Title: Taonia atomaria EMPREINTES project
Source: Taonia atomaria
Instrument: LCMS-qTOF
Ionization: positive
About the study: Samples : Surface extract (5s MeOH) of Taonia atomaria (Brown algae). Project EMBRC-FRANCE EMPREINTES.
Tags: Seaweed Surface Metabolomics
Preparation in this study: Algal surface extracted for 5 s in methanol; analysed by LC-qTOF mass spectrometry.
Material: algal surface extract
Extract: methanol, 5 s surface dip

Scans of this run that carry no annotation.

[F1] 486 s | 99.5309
[
60.048 ... 999
59.053 ... 260
56.969 ... 150
]

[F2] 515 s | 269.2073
[
98.985 ... 999
184.968 ... 446
116.995 ... 164
57.075 ... 130
269.207 ... 125
225.994 ... 87
95.086 ... 83
202.978 ... 69
81.072 ... 63
166.957 ... 59
]

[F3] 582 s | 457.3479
[
299.149 ... 999
119.085 ... 587
171.013 ... 434
121.013 ... 335
153.002 ... 291
137.007 ... 272
300.151 ... 216
281.139 ... 204
387.289 ... 189
263.128 ... 141
]

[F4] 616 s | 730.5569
[
184.071 ... 999
406.332 ... 745
575.513 ... 285
301.141 ... 166
407.334 ... 134
625.492 ... 133
446.351 ... 121
89.062 ... 105
428.345 ... 105
502.358 ... 97
]

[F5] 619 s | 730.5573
[
184.072 ... 999
406.332 ... 507
428.342 ... 209
133.085 ... 171
575.514 ... 152
446.353 ... 134
89.061 ... 126
360.325 ... 122
502.357 ... 110
520.369 ... 98
]

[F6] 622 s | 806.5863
[
184.072 ... 999
804.596 ... 781
520.371 ... 109
502.358 ... 106
522.386 ... 86
504.372 ... 82
406.332 ... 59
100.113 ... 57
313.274 ... 56
144.101 ... 54
]

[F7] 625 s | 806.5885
[
184.072 ... 999
804.594 ... 419
504.378 ... 173
522.387 ... 140
701.522 ... 116
406.331 ... 113
502.362 ... 99
144.101 ... 87
520.374 ... 73
]

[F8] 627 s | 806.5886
[
184.072 ... 999
804.592 ... 294
504.376 ... 223
522.390 ... 184
502.356 ... 166
406.333 ... 128
520.370 ... 96
701.524 ... 90
407.335 ... 71
523.389 ... 64
]

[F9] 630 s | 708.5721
[
706.575 ... 999
173.131 ... 182
255.209 ... 117
357.244 ... 75
446.352 ... 67
118.051 ... 48
406.334 ... 38
257.227 ... 37
253.195 ... 36
217.103 ... 36
]

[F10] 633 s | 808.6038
[
806.611 ... 999
184.072 ... 298
504.376 ... 97
522.384 ... 83
313.274 ... 78
311.258 ... 64
190.069 ... 39
406.334 ... 32
]

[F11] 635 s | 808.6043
[
806.611 ... 999
184.072 ... 658
504.378 ... 196
313.274 ... 189
164.006 ... 155
311.259 ... 150
471.312 ... 133
190.069 ... 108
522.385 ... 106
703.543 ... 90
]

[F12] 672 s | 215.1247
[
215.124 ... 999
172.168 ... 545
74.063 ... 103
69.073 ... 85
55.059 ... 63
88.076 ... 50
102.092 ... 49
95.088 ... 49
213.109 ... 45
83.088 ... 25
]

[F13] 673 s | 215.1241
[
215.124 ... 999
172.168 ... 576
74.063 ... 87
57.074 ... 62
213.108 ... 57
173.171 ... 56
56.054 ... 38
69.073 ... 36
88.079 ... 33
91.055 ... 32
]

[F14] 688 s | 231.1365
[
131.085 ... 999
175.074 ... 590
145.100 ... 264
91.056 ... 165
132.088 ... 149
157.063 ... 124
117.070 ... 108
189.090 ... 76
57.075 ... 69
161.059 ... 54
]

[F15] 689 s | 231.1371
[
131.085 ... 999
175.074 ... 603
145.100 ... 294
91.055 ... 142
132.089 ... 132
117.069 ... 127
189.089 ... 100
129.069 ... 73
57.075 ... 66
157.063 ... 63
]

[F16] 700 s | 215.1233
[
215.124 ... 999
172.168 ... 274
213.108 ... 72
74.063 ... 62
57.075 ... 37
173.172 ... 32
85.103 ... 29
69.073 ... 19
93.071 ... 16
116.070 ... 12
]

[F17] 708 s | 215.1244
[
215.124 ... 999
172.168 ... 117
74.062 ... 52
213.107 ... 34
57.074 ... 30
45.040 ... 19
95.088 ... 18
55.059 ... 16
100.075 ... 14
46.071 ... 13
]

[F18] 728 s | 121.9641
[
62.933 ... 999
121.965 ... 405
81.072 ... 370
107.075 ... 294
79.057 ... 113
93.058 ... 111
51.027 ... 79
]

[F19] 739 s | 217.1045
[
217.103 ... 999
215.124 ... 888
]

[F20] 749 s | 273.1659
[
273.167 ... 999
180.079 ... 206
271.151 ... 202
167.071 ... 77
106.065 ... 26
72.084 ... 15
247.122 ... 14
149.130 ... 10
240.230 ... 10
176.146 ... 9
]

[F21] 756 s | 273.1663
[
273.167 ... 999
180.080 ... 145
271.188 ... 120
167.072 ... 46
107.073 ... 19
57.075 ... 12
90.091 ... 10
235.128 ... 10
203.143 ... 9
169.086 ... 9
]

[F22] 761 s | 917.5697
[
639.293 ... 999
640.297 ... 367
579.269 ... 294
607.264 ... 210
885.577 ... 170
621.280 ... 147
580.274 ... 119
886.576 ... 114
552.279 ... 86
641.297 ... 74
]

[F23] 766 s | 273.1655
[
273.167 ... 999
180.080 ... 193
271.151 ... 142
167.072 ... 76
106.065 ... 33
57.075 ... 15
247.122 ... 13
182.090 ... 13
195.092 ... 12
83.052 ... 8
]

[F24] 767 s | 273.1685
[
273.167 ... 999
180.079 ... 275
271.152 ... 184
167.071 ... 128
181.085 ... 116
106.066 ... 17
271.113 ... 15
240.230 ... 14
258.112 ... 14
182.089 ... 12
]

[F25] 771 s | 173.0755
[
130.159 ... 999
173.077 ... 654
57.074 ... 387
74.063 ... 336
72.083 ... 180
71.088 ... 147
55.059 ... 120
148.976 ... 112
60.049 ... 83
159.104 ... 70
]

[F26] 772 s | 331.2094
[
331.210 ... 999
91.056 ... 334
240.267 ... 297
329.194 ... 179
58.069 ... 86
328.386 ... 61
289.155 ... 50
98.985 ... 40
329.389 ... 31
268.265 ... 28
]

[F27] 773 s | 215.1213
[
215.124 ... 999
172.168 ... 43
213.107 ... 32
57.074 ... 31
70.068 ... 16
46.071 ... 12
123.117 ... 9
71.088 ... 8
175.087 ... 7
83.052 ... 7
]

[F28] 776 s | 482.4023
[
89.061 ... 999
133.085 ... 955
283.175 ... 380
45.040 ... 337
177.111 ... 313
107.071 ... 129
215.124 ... 126
239.147 ... 93
57.074 ... 71
195.121 ... 69
]

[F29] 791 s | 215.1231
[
215.124 ... 999
55.060 ... 33
213.108 ... 29
88.076 ... 15
172.169 ... 14
74.062 ... 10
71.089 ... 9
67.058 ... 8
95.087 ... 7
198.092 ... 6
]

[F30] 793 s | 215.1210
[
215.124 ... 999
213.110 ... 32
46.072 ... 31
58.070 ... 25
172.167 ... 16
140.142 ... 13
71.088 ... 11
123.116 ... 10
74.063 ... 10
90.063 ... 10
]
